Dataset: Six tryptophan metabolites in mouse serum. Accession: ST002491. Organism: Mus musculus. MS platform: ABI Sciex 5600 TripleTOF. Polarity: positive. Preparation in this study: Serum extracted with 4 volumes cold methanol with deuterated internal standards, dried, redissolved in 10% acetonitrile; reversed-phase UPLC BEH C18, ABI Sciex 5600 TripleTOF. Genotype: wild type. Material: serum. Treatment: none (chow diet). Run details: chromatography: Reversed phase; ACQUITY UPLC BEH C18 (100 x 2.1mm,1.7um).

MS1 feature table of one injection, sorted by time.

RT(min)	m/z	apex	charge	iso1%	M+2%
8.29	523.310	1.1e3	1	22	-
8.29	171.101	5.5e2	-	-	-
8.29	367.024	5.0e2	-	-	-
8.29	641.372	4.7e2	-	-	-
8.29	963.000	4.5e2	-	-	-
8.29	998.610	4.3e2	-	-	-
8.29	996.818	3.6e2	-	-	-
8.29	940.984	3.5e2	-	-	-
8.29	938.583	3.1e2	-	-	-
8.29	879.540	2.7e2	-	-	-
8.29	993.407	2.5e2	-	-	-
8.33	311.147	1.3e3	-	-	-
8.33	271.155	5.8e2	-	-	-
8.33	215.127	3.6e2	-	-	-
8.38	283.152	2.0e3	-	-	-
8.38	177.091	8.9e2	-	-	-
8.38	985.612	3.6e2	-	-	-
8.42	327.178	1.0e3	-	-	-
8.42	985.427	2.0e2	-	-	-
8.42	55.007	1.8e2	-	-	-
8.42	83.996	1.6e2	-	-	-
8.42	53.013	1.5e2	-	-	-
8.42	989.612	1.4e2	-	-	-
8.42	56.012	1.1e2	-	-	-
8.46	969.605	2.1e2	-	-	-
8.46	880.548	1.4e2	-	-	-
8.46	60.044	1.1e2	-	-	-
8.51	209.118	6.9e2	-	-	-
8.51	567.335	6.5e2	-	-	-
8.51	191.107	5.2e2	-	-	-
8.51	281.137	3.1e2	-	-	-
8.51	987.791	3.0e2	-	-	-
8.51	295.152	2.6e2	-	-	-
8.51	957.097	1.8e2	-	-	-
8.51	959.196	1.6e2	-	-	-
8.51	113.963	1.4e2	-	-	-
8.51	995.111	1.4e2	-	-	-
8.51	89.940	1.2e2	-	-	-
8.51	71.929	1.1e2	-	-	-
8.51	72.937	8.2e1	-	-	-
8.55	197.115	1.5e3	-	-	-
8.55	157.122	1.4e3	-	-	-
8.55	449.274	8.4e2	1	20	-
8.55	562.381	3.0e2	-	-	-
8.55	988.619	1.8e2	-	-	-
8.55	186.957	1.7e2	-	-	-
8.55	974.006	1.6e2	-	-	-
8.55	277.142	1.1e2	-	-	-
8.55	208.944	1.1e2	-	-	-
8.63	211.094	2.9e2	-	-	-
8.68	97.065	4.0e2	-	-	-
8.72	553.228	2.1e3	-	-	-
8.72	228.424	2.1e3	-	-	-
8.72	590.178	1.5e3	-	-	-
8.72	143.107	1.5e3	-	-	-
8.72	569.198	1.2e3	-	-	-
8.72	542.220	1.2e3	-	-	-
8.72	266.129	1.1e3	-	-	-
8.72	327.178	1.1e3	-	-	-
8.72	276.091	5.3e2	-	-	-
8.72	319.742	2.3e2	-	-	-
8.72	977.607	2.2e2	-	-	-
8.72	954.589	2.2e2	-	-	-
8.72	139.006	2.0e2	-	-	-
8.76	233.543	2.0e3	-	-	-
8.76	273.903	1.9e3	-	-	-
8.76	493.300	1.9e3	-	-	-
8.76	153.091	1.8e3	-	-	-
8.76	318.654	1.7e3	-	-	-
8.76	266.629	1.2e3	-	-	-
8.76	209.118	4.4e2	-	-	-
8.89	313.163	5.7e2	-	-	-
8.89	273.172	4.4e2	-	-	-
8.89	413.268	3.3e2	-	-	-
8.89	335.127	2.9e2	-	-	-
8.89	162.076	2.8e2	-	-	-
8.94	295.153	1.7e3	-	-	-
8.94	249.111	1.1e3	-	-	-
8.94	537.323	8.0e2	1	30	-
8.94	391.286	6.7e2	-	-	-
8.94	155.106	3.0e2	-	-	-
8.98	253.143	1.0e3	-	-	-
8.98	128.951	1.3e2	-	-	-
9.02	122.964	1.7e2	-	-	-
9.02	126.962	1.2e2	-	-	-
9.02	309.169	9.7e1	-	-	-
9.07	293.137	6.9e2	-	-	-
9.07	355.172	6.2e2	-	-	-
9.07	255.157	6.1e2	-	-	-
9.07	325.162	3.2e2	-	-	-
9.07	990.797	1.9e2	-	-	-
9.07	153.127	1.6e2	-	-	-
9.07	316.212	1.5e2	-	-	-
9.15	55.008	1.4e2	-	-	-
9.15	72.937	9.1e1	-	-	-
9.20	581.352	6.2e2	1	37	-
9.20	383.215	1.5e2	-	-	-
9.20	419.260	1.3e2	-	-	-
9.24	341.194	1.0e3	-	-	-
9.24	301.202	8.7e2	-	-	-
9.24	171.102	2.6e2	-	-	-
9.24	122.096	2.0e2	-	-	-
9.24	985.701	1.5e2	-	-	-
9.24	197.116	1.4e2	-	-	-
9.24	161.096	1.3e2	-	-	-
9.24	369.353	1.2e2	-	-	-
9.24	53.844	7.2e1	-	-	-
9.33	976.109	2.1e3	-	-	-
9.33	975.678	2.1e3	-	-	-
9.33	759.085	2.0e3	3	103	-
9.33	281.137	1.7e3	1	15	-
9.33	853.721	1.6e3	1	23	-
9.33	758.974	1.2e3	3	197	-
9.33	854.473	1.2e3	-	-	-
9.33	683.478	1.1e3	-	-	-
9.33	976.395	1.1e3	-	-	-
9.33	683.378	1.1e3	-	-	-
9.33	975.537	1.0e3	1	52	-
9.33	777.873	8.3e2	-	-	-
9.33	777.984	7.8e2	-	-	-
9.33	683.577	7.8e2	-	-	-
9.33	875.108	7.1e2	-	-	-
9.33	874.983	7.0e2	-	-	-
9.33	875.234	6.6e2	-	-	-
9.33	777.764	6.5e2	3	73	-
9.33	874.858	6.4e2	2	98	-
9.33	854.600	6.3e2	-	-	-
9.33	277.141	5.8e2	-	-	-
9.33	683.678	5.4e2	-	-	-
9.33	625.377	5.1e2	-	-	-
9.33	999.981	4.5e2	-	-	-
9.33	759.864	4.3e2	-	-	-
9.33	853.596	4.3e2	-	-	-
9.33	463.287	4.2e2	-	-	-
9.33	999.836	4.1e2	-	-	-
9.33	241.144	3.9e2	-	-	-
9.33	874.224	3.6e2	-	-	-
9.33	875.481	3.5e2	-	-	-
9.33	621.433	3.4e2	-	-	-
9.33	700.285	3.3e2	-	-	-
9.33	758.864	3.2e2	-	-	-
9.33	985.600	3.1e2	-	-	-
9.33	621.251	3.0e2	-	-	-
9.33	259.154	2.9e2	-	-	-
9.33	999.690	2.9e2	-	-	-
9.33	233.116	2.9e2	-	-	-
9.33	866.215	2.7e2	-	-	-
9.33	874.350	2.6e2	-	-	-
9.33	989.684	2.6e2	-	-	-
9.33	700.187	2.3e2	-	-	-
9.33	777.313	2.1e2	-	-	-
9.33	874.477	2.1e2	-	-	-
9.33	998.473	2.0e2	2	81	-
9.33	221.116	1.6e2	-	-	-
9.33	985.531	1.6e2	-	-	-
9.33	985.282	1.5e2	-	-	-
9.33	324.184	1.5e2	-	-	-
9.33	983.250	1.5e2	-	-	-
9.33	82.996	7.0e1	-	-	-
9.37	759.530	1.3e3	-	-	-
9.37	976.254	1.1e3	-	-	-
9.37	683.279	6.9e2	2	65	-
9.37	683.179	3.5e2	-	-	-
9.37	621.344	3.1e2	-	-	-
9.37	990.105	2.2e2	-	-	-
9.37	866.342	2.2e2	-	-	-
9.37	989.960	2.1e2	-	-	-
9.37	990.243	1.9e2	-	-	-
9.37	683.879	1.4e2	-	-	-
9.41	998.823	1.6e2	-	-	-
9.41	990.527	1.1e2	-	-	-
9.41	173.079	4.6e1	-	-	-
9.45	295.152	1.0e3	-	-	-
9.45	327.142	3.2e2	-	-	-
9.45	999.541	3.2e2	-	-	-
9.45	985.489	1.9e2	-	-	-
9.45	991.946	1.2e2	-	-	-
9.45	276.103	8.6e1	-	-	-
9.54	498.289	1.4e3	1	43	15
9.54	516.300	1.4e3	1	42	-
9.54	538.281	1.2e3	1	36	-
9.54	462.269	3.8e2	-	-	-
9.54	237.149	3.5e2	-	-	-
9.54	560.262	3.2e2	-	-	-
9.54	554.248	2.1e2	-	-	-
9.54	89.939	1.3e2	-	-	-
9.54	533.326	1.3e2	-	-	-
9.54	858.848	1.1e2	-	-	-
9.58	251.126	1.3e3	-	-	-
9.58	211.132	5.0e2	-	-	-
9.58	507.315	4.2e2	-	-	-
9.58	669.404	4.0e2	1	49	-
9.58	569.212	2.9e2	-	-	-
9.58	346.196	1.6e2	-	-	-
9.58	213.147	1.5e2	-	-	-
9.58	71.929	1.5e2	-	-	-
9.58	69.993	1.5e2	-	-	-
9.58	186.956	1.1e2	-	-	-
9.58	143.959	9.0e1	-	-	-
9.63	201.111	1.5e2	-	-	-
9.67	215.128	6.9e2	-	-	-
9.71	225.148	2.0e3	-	-	-
9.71	315.087	1.9e3	-	-	-
9.71	333.887	1.9e3	-	-	-
9.71	496.274	1.3e3	-	-	-
9.71	299.123	1.3e3	-	-	-
9.71	317.090	1.0e3	-	-	-
9.71	391.285	8.7e2	-	-	-
9.71	551.341	8.7e2	-	-	-
9.71	332.089	4.2e2	-	-	-
9.71	290.328	3.3e2	-	-	-
9.71	129.090	3.1e2	-	-	-
9.71	979.958	2.9e2	-	-	-
9.71	53.013	2.2e2	-	-	-
9.71	117.935	2.0e2	-	-	-
9.71	195.101	1.9e2	-	-	-
9.71	60.044	1.4e2	-	-	-
9.76	413.178	6.8e2	-	-	-
9.76	355.175	6.0e2	-	-	-
9.76	223.134	5.6e2	-	-	-
9.76	536.265	5.0e2	-	-	-
9.76	241.142	3.8e2	-	-	-
9.76	113.963	3.7e2	-	-	-
9.76	124.965	2.9e2	-	-	-
9.76	217.106	2.6e2	-	-	-
9.76	193.122	1.6e2	-	-	-
9.76	141.959	1.6e2	-	-	-
9.80	931.770	7.3e2	-	-	-
9.80	255.156	1.5e2	-	-	-
9.84	171.138	8.0e2	-	-	-
9.84	369.188	6.9e2	-	-	-
9.84	139.111	4.5e2	-	-	-
9.84	288.039	3.9e2	-	-	-
9.84	323.147	1.3e2	-	-	-
9.89	595.365	7.9e2	-	-	-
9.89	261.108	7.2e2	-	-	-
9.89	514.282	5.7e2	-	-	-
9.89	265.141	4.2e2	-	-	-
9.89	335.128	3.5e2	-	-	-
9.89	807.570	3.3e2	-	-	-
9.89	301.140	1.2e2	-	-	-
9.89	124.086	1.1e2	-	-	-
9.93	311.147	1.0e3	-	-	-
9.93	350.254	8.4e2	-	-	-
9.93	505.297	5.1e2	-	-	-
9.97	56.011	1.3e2	-	-	-
10.02	639.392	6.0e2	-	-	-
10.02	263.125	4.8e2	-	-	-
10.02	389.250	3.6e2	-	-	-
10.06	496.273	1.1e3	1	37	-
10.06	191.127	3.6e2	-	-	-
10.06	309.168	1.9e2	-	-	-
10.06	98.961	1.2e2	-	-	-
10.06	431.770	1.2e2	-	-	-
10.10	932.668	2.1e3	-	-	-
10.10	932.566	1.9e3	-	-	-
10.10	932.265	1.9e3	2	61	-
10.10	775.225	1.9e3	2	65	-
10.10	846.339	1.7e3	-	-	-
10.10	971.920	1.7e3	3	201	-
10.10	775.644	1.5e3	-	-	-
10.10	946.475	1.4e3	-	-	-
10.10	847.788	1.3e3	-	-	-
10.10	932.868	1.1e3	-	-	-
10.10	935.659	9.7e2	-	-	-
10.10	846.430	8.2e2	-	-	-
10.10	849.886	7.2e2	-	-	-
10.10	946.671	7.1e2	-	-	-
10.10	972.812	7.1e2	-	-	-
10.10	847.607	6.4e2	-	-	-
10.10	849.790	6.1e2	-	-	-
10.10	425.169	5.6e2	-	-	-
10.10	849.606	5.5e2	-	-	-
10.10	848.241	3.4e2	-	-	-
10.10	937.363	2.6e2	-	-	-
10.10	335.125	2.6e2	-	-	-
10.10	986.875	2.4e2	-	-	-
10.15	946.771	9.9e2	-	-	-
10.15	934.068	7.5e2	2	133	-
10.15	934.171	7.1e2	2	95	-
10.15	934.372	6.4e2	-	-	-
10.15	934.268	5.1e2	2	175	-
10.15	933.972	4.7e2	2	143	-
10.15	683.419	4.3e2	-	-	-
10.15	353.202	2.4e2	-	-	-
10.15	853.971	1.9e2	-	-	-
10.19	211.133	1.7e3	-	-	-
10.19	233.115	1.7e3	-	-	-
10.19	849.431	3.2e2	-	-	-
10.19	190.935	9.4e1	-	-	-
10.23	343.175	8.4e2	-	-	-
10.23	255.159	3.7e2	-	-	-
10.28	311.147	8.0e2	-	-	-
10.28	806.569	4.5e2	-	-	-
10.32	314.233	1.2e3	-	-	-
10.40	988.149	1.2e3	3	251	-
10.40	993.601	5.6e2	-	-	-
10.40	981.134	5.0e2	3	123	-
10.45	975.141	2.0e3	3	104	-
10.45	875.529	1.9e3	2	69	-
10.45	960.695	1.7e3	-	-	-
10.45	972.476	1.6e3	1	92	-
10.45	874.034	1.6e3	-	-	-
10.45	967.388	1.6e3	-	-	-
10.45	873.133	1.4e3	1	72	-
10.45	977.694	1.3e3	1	55	-
10.45	960.585	1.3e3	-	-	-
10.45	979.142	1.3e3	-	-	-
10.45	875.429	1.2e3	2	165	-
10.45	877.928	1.1e3	-	-	-
10.45	878.027	1.1e3	-	-	-
10.45	982.689	1.1e3	1	29	-
10.45	978.028	1.1e3	1	77	93
10.45	982.799	8.8e2	-	-	-
10.45	972.369	8.1e2	-	-	-
10.45	978.910	8.0e2	3	90	-
10.45	967.039	8.0e2	-	-	-
10.45	985.020	7.8e2	-	-	-
10.45	982.912	7.8e2	1	80	-
10.45	987.576	7.7e2	-	-	-
10.45	982.239	7.7e2	-	-	-
10.45	981.356	7.2e2	-	-	-
10.45	980.691	6.7e2	-	-	-
10.45	983.576	6.5e2	3	95	-
10.45	982.120	6.5e2	-	-	-
10.45	979.351	6.4e2	-	-	-
10.45	877.525	5.5e2	-	-	-
10.45	986.127	5.2e2	1	90	-
10.45	986.245	5.0e2	1	59	-
10.45	973.910	4.8e2	-	-	-
10.45	990.812	4.3e2	-	-	-
10.45	989.567	4.1e2	-	-	-
10.45	979.910	4.0e2	3	283	-
10.45	984.459	3.9e2	-	-	-
10.45	983.138	3.3e2	-	-	-
10.45	996.476	3.0e2	-	-	-
10.45	985.551	3.0e2	-	-	-
10.49	974.915	1.9e3	3	122	-
10.49	974.696	1.6e3	3	114	-
10.49	877.630	1.1e3	-	-	-
10.49	935.797	9.9e2	-	-	-
10.49	989.687	9.6e2	-	-	-
10.49	311.148	9.5e2	-	-	-
10.49	972.257	7.4e2	-	-	-
10.49	958.917	7.0e2	-	-	-
10.49	979.802	6.0e2	-	-	-
10.49	879.326	6.0e2	-	-	-
10.49	974.256	6.0e2	-	-	-
10.49	877.328	6.0e2	2	166	-
10.49	877.428	5.4e2	-	-	-
10.49	993.034	3.4e2	-	-	-
10.49	991.571	3.4e2	-	-	-
10.53	853.523	2.0e3	-	-	-
10.53	455.225	9.7e2	-	-	-
10.53	229.143	8.6e2	-	-	-
10.53	966.472	8.2e2	-	-	-
10.53	966.362	5.7e2	-	-	-
10.53	952.470	5.7e2	-	-	-
10.53	966.806	5.2e2	-	-	-
10.53	993.141	4.0e2	-	-	-
10.58	991.367	4.6e2	-	-	-
10.58	991.480	4.2e2	-	-	-
10.58	991.708	4.0e2	-	-	-
10.62	968.028	1.4e3	-	-	-
10.62	986.365	8.2e2	-	-	-
10.62	974.131	5.8e2	3	247	-
10.62	971.698	5.3e2	-	-	-
10.62	877.228	4.2e2	-	-	-
10.66	974.355	1.1e3	-	-	-
10.66	974.246	9.3e2	3	178	-
10.66	971.592	6.6e2	-	-	-
10.66	965.611	6.4e2	-	-	-
10.66	965.821	3.4e2	-	-	-
10.75	331.105	1.7e3	-	-	-
10.75	349.089	1.5e3	-	-	-
10.75	369.125	1.5e3	-	-	-
10.75	475.289	3.0e2	-	-	-
10.75	344.155	1.7e2	-	-	-
10.79	519.315	1.2e3	-	-	-
10.79	697.437	9.8e2	-	-	-
10.79	977.366	7.7e2	-	-	-
10.79	482.291	6.8e2	-	-	-
10.84	325.164	7.0e2	-	-	-
10.84	464.282	6.5e2	-	-	-
10.84	393.225	5.3e2	-	-	-
10.84	89.939	2.1e2	-	-	-
10.92	984.697	2.0e3	-	-	-
10.92	984.251	1.0e3	-	-	-
10.92	973.034	6.7e2	-	-	-
10.92	988.695	6.4e2	-	-	-
10.92	987.592	6.2e2	-	-	-
10.92	989.595	5.7e2	-	-	-
10.97	984.475	2.1e3	-	-	-
10.97	383.207	1.5e3	-	-	-
10.97	277.188	1.5e3	-	-	-
10.97	253.141	1.4e3	-	-	-
10.97	987.139	1.2e3	1	92	-
10.97	884.131	9.9e2	-	-	-
10.97	988.475	6.6e2	-	-	-
10.97	986.359	5.8e2	-	-	-
